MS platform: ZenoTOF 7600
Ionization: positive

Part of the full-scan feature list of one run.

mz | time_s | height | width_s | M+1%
1184.463 | 252 | 5.2e4 | 3 | -
1282.918 | 252 | 4.6e4 | 3 | -
1184.541 | 252 | 3.8e4 | 6 | -
1283.001 | 252 | 3.7e4 | 3 | -
1692.442 | 252 | 3.4e4 | 5 | -
1184.619 | 252 | 3.4e4 | 3 | -
1522.996 | 252 | 3.2e4 | 3 | 134
1384.725 | 252 | 3.1e4 | 3 | -
1384.816 | 252 | 3.0e4 | 4 | -
1399.729 | 252 | 3.0e4 | 3 | -
1539.801 | 252 | 3.0e4 | 3 | -
1269.249 | 252 | 2.8e4 | 4 | 285
1088.499 | 252 | 2.5e4 | 8 | -
1099.861 | 252 | 2.5e4 | 4 | -
1692.109 | 252 | 2.4e4 | 3 | -
1385.270 | 252 | 2.4e4 | 4 | -
1399.548 | 252 | 2.2e4 | 3 | -
1354.809 | 252 | 2.0e4 | 4 | -
1100.004 | 252 | 2.0e4 | 4 | -
1710.224 | 252 | 1.9e4 | 4 | -
1270.083 | 252 | 1.9e4 | 9 | -
1540.005 | 252 | 1.8e4 | 3 | -
1399.456 | 252 | 1.7e4 | 4 | -
1384.542 | 252 | 1.7e4 | 3 | 52
1399.820 | 252 | 1.6e4 | 7 | -
1862.732 | 252 | 1.6e4 | 4 | -
1522.895 | 252 | 1.5e4 | 5 | -
1171.615 | 252 | 1.4e4 | 3 | -
1100.146 | 252 | 1.4e4 | 9 | -
1184.851 | 252 | 1.3e4 | 5 | -
1184.157 | 252 | 1.2e4 | 3 | -
1539.099 | 252 | 1.2e4 | 4 | 100
1399.366 | 252 | 1.2e4 | 3 | -
1667.202 | 252 | 1.1e4 | 7 | -
1658.429 | 252 | 9.6e3 | 8 | -
1662.978 | 252 | 9.4e3 | 9 | -
1243.820 | 252 | 9.0e3 | 6 | -
1662.311 | 252 | 8.5e3 | 8 | -
1522.793 | 252 | 8.2e3 | 3 | -
1197.007 | 252 | 7.9e3 | 6 | -
1496.278 | 252 | 7.1e3 | 9 | -
1680.317 | 252 | 7.0e3 | 7 | -
1282.670 | 252 | 6.8e3 | 3 | -
1100.288 | 252 | 6.6e3 | 9 | -
1657.985 | 252 | 6.6e3 | 10 | -
1369.538 | 252 | 6.3e3 | 3 | -
1658.764 | 252 | 6.1e3 | 9 | -
1517.185 | 252 | 5.9e3 | 9 | -
1517.388 | 252 | 5.7e3 | 9 | -
1296.755 | 252 | 5.7e3 | 5 | -
1250.900 | 252 | 4.5e3 | 8 | -
1555.709 | 252 | 4.4e3 | 3 | -
1197.083 | 252 | 4.2e3 | 5 | -
1146.988 | 253 | 5.2e5 | 4 | 2
1147.066 | 253 | 5.2e5 | 5 | 1
1147.143 | 253 | 4.8e5 | 5 | 1
1242.404 | 253 | 4.3e5 | 5 | -
1146.912 | 253 | 4.3e5 | 5 | -
1242.738 | 253 | 4.2e5 | 7 | 2
1355.441 | 253 | 4.1e5 | 4 | 3
1159.532 | 253 | 4.0e5 | 4 | -
1490.785 | 253 | 4.0e5 | 5 | -
1490.885 | 253 | 4.0e5 | 5 | -
1355.350 | 253 | 3.8e5 | 3 | -
1147.297 | 253 | 3.8e5 | 7 | 2
1242.321 | 253 | 3.8e5 | 4 | 141
1490.684 | 253 | 3.7e5 | 3 | -
1159.455 | 253 | 3.6e5 | 4 | 3
1355.532 | 253 | 3.5e5 | 5 | -
1255.992 | 253 | 3.5e5 | 5 | -
1355.623 | 253 | 3.4e5 | 5 | 2
1159.686 | 253 | 3.4e5 | 5 | -
1146.835 | 253 | 3.3e5 | 5 | -
1159.609 | 253 | 3.2e5 | 5 | -
1355.259 | 253 | 3.1e5 | 4 | -
1490.586 | 253 | 3.1e5 | 4 | 113
1065.133 | 253 | 3.0e5 | 4 | -
1159.378 | 253 | 3.0e5 | 4 | -
1065.276 | 253 | 3.0e5 | 7 | 5
1255.909 | 253 | 2.9e5 | 4 | 117
1065.205 | 253 | 2.8e5 | 5 | -
1147.375 | 253 | 2.8e5 | 7 | 4
1370.173 | 253 | 2.7e5 | 5 | -
1507.090 | 253 | 2.7e5 | 4 | -
1506.990 | 253 | 2.7e5 | 4 | -
1355.715 | 253 | 2.7e5 | 7 | -
1065.348 | 253 | 2.6e5 | 8 | -
1256.326 | 253 | 2.5e5 | 5 | -
1065.062 | 253 | 2.5e5 | 5 | -
1656.094 | 253 | 2.4e5 | 5 | 165
1242.238 | 253 | 2.4e5 | 4 | 215
1159.763 | 253 | 2.4e5 | 8 | -
1491.286 | 253 | 2.4e5 | 7 | 3
1076.851 | 253 | 2.4e5 | 4 | -
1370.265 | 253 | 2.3e5 | 5 | -
1370.082 | 253 | 2.3e5 | 5 | -
1255.826 | 253 | 2.3e5 | 4 | 168
1355.168 | 253 | 2.3e5 | 4 | -
1506.890 | 253 | 2.2e5 | 4 | 95
1147.452 | 253 | 2.2e5 | 8 | 8
